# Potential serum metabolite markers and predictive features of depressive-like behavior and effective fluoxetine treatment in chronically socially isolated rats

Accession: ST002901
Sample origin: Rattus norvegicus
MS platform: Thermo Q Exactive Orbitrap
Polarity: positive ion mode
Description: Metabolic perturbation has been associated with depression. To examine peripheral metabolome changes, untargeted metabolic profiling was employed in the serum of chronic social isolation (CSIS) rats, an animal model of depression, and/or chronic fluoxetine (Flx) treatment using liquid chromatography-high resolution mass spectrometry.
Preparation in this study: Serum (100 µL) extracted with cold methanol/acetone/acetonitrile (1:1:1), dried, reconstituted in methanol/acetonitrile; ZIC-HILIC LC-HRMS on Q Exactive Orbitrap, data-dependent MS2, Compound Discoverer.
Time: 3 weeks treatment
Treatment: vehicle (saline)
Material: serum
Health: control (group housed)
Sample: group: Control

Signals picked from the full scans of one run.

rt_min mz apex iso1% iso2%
7.63 146.0598 3.3e5 - -
7.63 184.1328 3.0e5 - -
7.63 190.1433 2.5e5 - -
7.63 441.2389 2.4e5 30 -
7.63 194.1171 2.1e5 - -
7.63 302.1952 1.5e5 - -
7.63 371.1437 1.4e5 - -
7.63 210.1120 1.3e5 - -
7.63 220.0997 1.1e5 - -
7.63 563.3444 1.1e5 - -
7.63 223.1067 1.1e5 - -
7.63 790.5560 9.3e4 - -
7.63 122.0268 9.3e4 - -
7.63 111.0550 9.2e4 - -
7.63 223.9878 8.5e4 - -
7.63 481.2313 7.3e4 - -
7.63 123.0803 5.5e4 - -
7.63 214.1433 5.4e4 - -
7.63 109.0758 5.2e4 - -
7.63 228.2318 4.4e4 - -
7.63 170.0961 4.2e4 - -
7.63 257.1126 4.2e4 - -
7.69 128.0703 1.3e6 - -
7.69 123.0550 9.8e5 6 -
7.69 156.1016 9.1e5 - -
7.69 452.2761 5.2e5 21 -
7.69 435.2494 4.6e5 28 -
7.69 123.0852 4.6e5 - -
7.69 311.1592 3.8e5 - -
7.69 257.9315 3.0e5 - -
7.69 417.2389 2.7e5 21 -
7.69 158.1536 2.7e5 - -
7.69 114.0911 2.6e5 - -
7.69 259.9296 2.5e5 - -
7.69 127.0863 2.4e5 - -
7.69 362.2162 2.1e5 - -
7.69 195.1224 1.9e5 - -
7.69 218.9031 1.3e5 - -
7.69 88.1118 1.2e5 - -
7.69 109.5213 1.2e5 - -
7.69 126.0660 1.1e5 - -
7.69 114.0548 1.1e5 - -
7.69 125.0707 1.1e5 - -
7.69 109.0222 1.1e5 - -
7.69 180.0652 9.9e4 - -
7.69 162.0758 9.7e4 - -
7.69 195.1126 9.4e4 - -
7.69 100.0721 9.2e4 - -
7.69 140.0104 8.1e4 - -
7.69 76.0392 7.8e4 - -
7.69 225.1593 7.6e4 - -
7.69 133.0611 5.4e4 - -
7.69 136.0755 5.1e4 - -
7.69 82.0526 4.9e4 - -
7.69 158.0961 4.7e4 - -
7.69 96.0441 4.7e4 - -
7.69 126.0911 4.3e4 - -
7.69 100.0391 3.6e4 - -
7.75 204.0862 1.5e6 - -
7.75 222.0967 9.9e5 - -
7.75 186.0757 7.2e5 - -
7.75 73.0759 5.8e5 - -
7.75 256.1172 5.7e5 - -
7.75 138.0547 5.4e5 - -
7.75 144.0652 5.2e5 - -
7.75 562.3418 4.9e5 57 -
7.75 64.0159 4.4e5 - -
7.75 84.0441 3.7e5 - -
7.75 202.1433 2.5e5 - -
7.75 126.0547 2.2e5 - -
7.75 393.2387 1.7e5 - -
7.75 168.0651 1.5e5 - -
7.75 284.3302 1.5e5 - -
7.75 256.2991 1.1e5 - -
7.75 428.2761 1.0e5 - -
7.75 170.1172 9.2e4 - -
7.75 60.0558 8.1e4 - -
7.75 100.0724 6.6e4 - -
7.75 98.9840 6.2e4 - -
7.75 181.0969 5.2e4 - -
7.75 148.0601 5.1e4 - -
7.75 384.3460 5.1e4 - -
7.75 122.0598 5.1e4 - -
7.80 181.1080 1.6e6 - -
7.80 110.0198 1.3e6 - -
7.80 494.3592 1.3e6 - -
7.80 399.3569 5.4e5 - -
7.80 130.1224 5.1e5 - -
7.80 130.1588 5.1e5 - -
7.80 130.0860 5.1e5 - -
7.80 102.1275 4.8e5 - -
7.80 158.1172 3.6e5 - -
7.80 141.1019 3.5e5 - -
7.80 180.1015 3.4e5 - -
7.80 188.1276 3.4e5 - -
7.80 304.1745 3.0e5 - -
7.80 171.1488 2.6e5 - -
7.80 141.1131 2.5e5 - -
7.80 176.0736 2.2e5 - -
7.80 208.1327 1.4e5 - -
7.80 169.0968 1.1e5 - -
7.80 111.0200 9.3e4 - -
7.80 216.1226 9.3e4 - -
7.80 125.1071 7.5e4 - -
7.80 151.0962 7.0e4 - -
7.80 317.1963 6.4e4 - -
7.80 112.0755 6.0e4 - -
7.80 132.0965 5.4e4 - -
7.80 107.0602 4.7e4 - -
7.80 240.1125 4.5e4 - -
7.80 152.1069 3.5e4 - -
7.86 144.9818 1.6e6 - -
7.86 182.9848 1.6e6 6 -
7.86 371.3255 1.2e6 - -
7.86 283.1102 9.6e5 - -
7.86 361.2725 7.6e5 24 -
7.86 146.9800 7.2e5 - -
7.86 584.3546 4.7e5 57 -
7.86 197.0005 2.6e5 - -
7.86 139.9876 2.2e5 - -
7.86 230.1379 1.7e5 - -
7.86 181.9879 1.5e5 - -
7.86 124.0391 1.5e5 - -
7.86 196.0163 1.4e5 - -
7.86 228.1953 1.1e5 - -
7.86 180.9893 1.1e5 - -
7.86 134.0710 1.0e5 - -
7.86 132.0554 9.1e4 - -
7.86 89.5064 9.1e4 - -
7.86 156.0717 7.7e4 - -
7.86 226.1068 7.4e4 - -
7.86 100.1114 7.3e4 - -
7.86 212.1487 6.7e4 - -
7.86 141.9831 6.6e4 - -
7.86 137.9871 6.6e4 - -
7.86 106.0524 6.5e4 - -
7.86 328.3201 6.1e4 - -
7.86 117.0738 5.8e4 - -
7.86 83.0447 5.7e4 - -
7.86 137.9982 5.3e4 - -
7.86 201.9907 5.0e4 - -
7.86 186.9806 4.7e4 - -
7.86 338.3407 4.6e4 - -
7.86 168.1227 4.4e4 - -
7.86 199.1801 4.2e4 - -
7.91 341.3039 1.4e6 27 -
7.91 84.0572 1.3e6 - -
7.91 102.0660 1.0e6 - -
7.91 186.0580 8.2e5 - -
7.91 144.1016 7.9e5 - -
7.91 219.1359 7.1e5 - -
7.91 143.1176 4.1e5 - -
7.91 263.0952 3.1e5 - -
7.91 339.2883 2.7e5 - -
7.91 211.1070 1.4e5 - -
7.91 132.5309 6.4e4 - -
7.91 391.2831 6.2e4 - -
7.97 526.2914 1.7e6 29 -
7.97 528.3074 1.2e6 30 -
7.97 530.3229 7.1e5 - -
7.97 240.2313 7.0e5 - -
7.97 508.3385 5.2e5 - -
7.97 267.1696 4.7e5 - -
7.97 337.2727 3.8e5 31 -
7.97 196.0965 2.9e5 - -
7.97 510.3544 2.5e5 - -
7.97 211.1438 2.1e5 - -
7.97 276.0164 1.9e5 - -
7.97 129.1383 1.5e5 - -
7.97 83.0670 1.4e5 - -
8.02 603.2913 1.4e6 - -
8.02 638.3280 1.3e6 35 -
8.02 83.0625 1.3e6 12 -
8.02 621.3016 9.2e5 27 -
8.02 496.3383 4.5e5 - -
8.02 506.3229 4.2e5 - -
8.02 130.5331 1.6e5 - -
8.02 278.0934 1.4e5 - -
8.02 500.2748 1.3e5 - -
8.02 288.1797 1.2e5 - -
8.02 145.9852 7.8e4 - -
8.02 169.9769 7.0e4 - -
8.02 139.0863 6.8e4 - -
8.08 146.1172 1.4e6 - -
8.08 313.2726 9.8e5 21 -
8.08 618.3596 7.9e5 - -
8.08 452.2760 7.5e5 - -
8.08 429.3716 4.5e5 30 -
8.08 162.0546 4.2e5 - -
8.08 110.0598 3.7e5 - -
8.08 263.1413 3.4e5 - -
8.08 171.1124 2.8e5 - -
8.08 436.2810 2.7e5 - -
8.08 100.1117 2.4e5 - -
8.08 83.0690 2.1e5 - -
8.08 447.3818 9.1e4 - -
8.08 124.0998 8.5e4 - -
8.08 171.1376 6.5e4 - -
8.08 371.3146 4.2e4 - -
8.13 555.2913 1.3e6 - -
